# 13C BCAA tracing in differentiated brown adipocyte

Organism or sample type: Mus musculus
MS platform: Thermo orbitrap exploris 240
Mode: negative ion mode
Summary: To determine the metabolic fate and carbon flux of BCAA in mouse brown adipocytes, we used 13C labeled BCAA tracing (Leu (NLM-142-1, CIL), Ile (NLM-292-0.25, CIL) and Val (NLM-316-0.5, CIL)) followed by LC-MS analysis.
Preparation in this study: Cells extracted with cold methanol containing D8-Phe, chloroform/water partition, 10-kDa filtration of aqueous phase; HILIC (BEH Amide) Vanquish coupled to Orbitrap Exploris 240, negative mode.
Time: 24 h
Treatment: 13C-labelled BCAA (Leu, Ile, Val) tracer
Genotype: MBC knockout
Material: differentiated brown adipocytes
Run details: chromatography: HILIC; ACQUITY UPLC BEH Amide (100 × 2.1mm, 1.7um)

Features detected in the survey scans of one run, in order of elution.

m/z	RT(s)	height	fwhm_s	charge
146.9636	97	8.4e4	31	-
290.9689	97	7.4e4	7	-
310.0159	97	7.1e4	11	-
188.9468	97	1.0e6	9	-
179.9891	97	7.6e5	52	-
190.9440	97	6.8e5	6	-
203.0867	97	5.9e5	21	-
285.1822	97	5.2e5	19	1
545.9358	97	1.3e5	9	-
168.9994	97	9.6e4	24	-
343.0067	97	9.6e4	11	-
212.0335	97	7.2e4	9	-
120.0598	98	8.9e5	7	-
415.1196	98	6.4e5	15	1
288.1567	98	6.3e5	19	1
321.9894	98	4.5e5	10	1
261.1376	98	2.9e5	23	-
120.0620	98	2.3e5	15	-
193.0257	98	1.9e5	19	-
223.9273	98	1.9e5	27	-
382.9375	98	1.3e5	5	-
360.9035	98	1.1e5	18	-
263.1347	98	1.0e5	18	-
134.0473	98	9.3e4	11	-
425.9299	98	8.5e4	8	-
384.9342	98	7.3e4	6	-
462.8454	98	7.3e4	17	-
239.0521	98	7.2e4	5	-
118.0048	98	7.1e4	9	-
297.1207	98	6.8e4	3	-
203.0743	99	7.3e5	10	-
202.0514	99	5.3e5	17	-
255.9746	99	5.0e5	8	-
192.9552	99	2.6e5	19	-
175.0181	99	2.6e5	3	-
363.9993	99	1.8e5	10	-
101.0608	99	1.6e5	14	-
379.9944	99	1.4e5	10	-
289.9802	99	1.2e5	10	-
447.0369	99	1.2e5	10	-
340.9518	99	1.1e5	7	-
149.9593	99	1.0e5	18	-
251.0061	99	1.0e5	8	-
503.8412	99	9.8e4	22	-
197.0436	99	9.7e4	10	-
300.9791	99	9.5e4	6	-
325.9836	99	8.8e4	5	-
168.0070	99	8.1e4	7	-
228.9556	99	7.7e4	6	-
329.0018	99	7.2e4	8	-
151.0513	99	6.9e4	5	-
351.9992	100	2.9e5	9	1
84.0091	100	2.2e5	13	-
149.9946	100	2.0e5	27	-
94.0047	100	1.8e5	74	-
247.9137	100	1.5e5	7	-
320.0739	100	1.3e5	15	-
374.8798	100	1.1e5	32	-
298.9912	100	1.1e5	20	-
364.9833	100	9.3e4	16	-
188.9581	101	1.0e6	5	-
190.9574	101	5.2e5	8	-
416.8662	101	4.7e5	19	-
366.0150	101	4.2e5	12	1
381.9106	101	3.6e5	16	-
294.9783	101	2.0e5	12	-
225.0367	101	1.6e5	10	-
325.0070	101	1.6e5	7	-
449.0340	101	1.1e5	7	-
327.0046	101	1.1e5	19	-
328.9783	101	1.1e5	30	-
292.1405	101	9.6e4	7	-
248.5819	101	8.8e4	8	-
186.0456	101	7.4e4	7	-
341.0405	101	6.9e4	8	-
164.0214	102	3.9e5	119	-
323.0097	102	3.3e5	6	-
616.8280	102	2.1e5	16	-
253.0315	102	7.8e4	22	-
458.8512	102	7.8e4	16	-
238.0106	102	7.2e4	6	-
119.0351	103	3.5e5	37	-
179.0381	103	1.8e5	30	-
221.0667	103	1.2e5	9	-
137.9867	103	1.0e5	19	-
381.9916	103	9.3e4	12	-
134.8947	103	7.8e4	31	-
366.9991	103	4.8e5	13	1
286.9290	103	2.6e5	23	-
248.0801	103	2.0e5	16	-
169.0273	103	1.5e5	7	-
198.0174	103	1.2e5	8	-
356.0095	103	1.1e5	5	-
315.2543	103	9.3e4	9	-
358.0067	103	8.9e4	4	-
167.9973	103	8.1e4	7	-
484.8927	103	8.0e4	14	-
74.0248	103	7.8e4	7	-
293.0549	103	7.8e4	15	-
193.0719	104	7.2e5	8	1
354.9544	104	7.9e4	9	-
179.0562	105	2.8e5	36	-
257.0781	105	2.2e5	8	1
352.9574	105	1.3e5	9	-
254.0520	105	9.7e4	8	-
204.9244	105	9.2e4	17	-
157.0143	105	7.5e4	11	-
109.0408	108	1.2e5	20	-
306.1561	110	1.2e5	13	-
248.0542	110	9.2e4	9	-
278.1248	111	1.4e5	14	-
211.0363	111	1.1e5	15	-
149.0608	111	1.0e5	12	-
165.0768	111	8.5e4	10	-
122.9778	113	1.5e5	3	-
178.0509	114	8.2e4	12	-
179.0350	115	8.4e5	4	-
143.9915	115	3.7e5	14	-
217.0030	115	2.9e5	17	-
223.0202	115	2.1e5	46	-
365.0658	115	1.4e5	8	-
247.0589	115	8.5e4	12	-
431.0418	115	8.1e4	12	-
203.0326	116	7.2e4	13	-
172.9579	117	1.0e6	2	-
270.0833	117	3.1e5	7	-
359.0776	117	1.8e5	9	-
309.1558	117	7.3e4	12	-
240.0362	117	7.0e4	17	-
134.0472	118	3.4e5	9	-
116.9725	118	2.6e5	13	-
226.0125	118	1.0e5	10	-
92.9280	118	8.9e4	17	-
243.0642	118	8.6e5	5	1
213.0174	118	6.6e5	7	-
149.0455	118	3.9e5	15	-
332.0593	118	3.7e5	6	1
169.0273	118	2.3e5	5	-
257.0799	118	1.6e5	7	-
213.0535	118	1.2e5	5	-
208.9346	118	9.6e4	2	-
285.0750	118	9.5e4	4	-
118.9696	118	8.7e4	13	-
171.0244	118	7.2e4	5	-
183.1027	119	8.4e5	4	-
177.0769	119	5.1e5	8	-
323.0864	119	4.3e5	6	-
256.9614	119	3.8e5	7	-
171.1027	119	3.8e5	21	-
310.9023	119	3.7e5	9	1
233.9244	119	3.5e5	20	-
379.0269	119	2.5e5	4	-
234.9215	119	2.3e5	21	-
421.1251	119	2.1e5	6	-
292.8917	119	2.0e5	21	-
405.0890	119	1.8e5	7	-
237.0982	119	1.6e5	8	-
383.1070	119	1.3e5	5	-
184.0382	119	1.3e5	9	-
353.1099	119	1.0e5	3	-
379.0813	119	9.0e4	3	-
316.9825	119	8.9e4	5	-
272.9915	119	8.1e4	4	-
302.1017	119	7.0e4	4	-
196.9944	120	9.4e5	15	-
173.9575	120	8.1e5	16	1
292.9461	120	7.6e5	20	-
221.0667	120	7.4e5	12	-
140.9864	120	5.7e5	31	-
202.0721	120	5.5e5	8	-
270.9949	120	5.2e5	5	-
228.9842	120	4.2e5	16	-
309.1194	120	3.2e5	9	-
223.0824	120	2.6e5	5	-
319.0606	120	2.5e5	4	-
187.1341	120	2.2e5	8	-
211.9731	120	2.1e5	19	-
284.0891	120	2.0e5	7	-
434.8613	120	1.9e5	8	-
159.0662	120	1.7e5	13	-
202.0678	120	1.7e5	5	-
431.3166	120	1.6e5	8	-
125.0357	120	1.5e5	7	-
201.1133	120	1.5e5	15	-
181.0871	120	1.4e5	8	-
162.0772	120	1.4e5	13	-
195.0140	120	1.3e5	7	-
191.0926	120	1.2e5	9	-
262.0935	120	1.2e5	8	-
185.1183	120	1.2e5	16	-
339.0597	120	1.2e5	4	-
199.1340	120	1.1e5	13	-
207.0816	120	1.1e5	5	-
408.8789	120	1.1e5	16	-
434.0265	120	1.1e5	5	-
213.1498	120	1.0e5	16	-
138.0561	120	9.6e4	4	-
197.9939	120	9.5e4	14	-
251.1138	120	9.4e4	7	-
397.0376	120	9.2e4	4	-
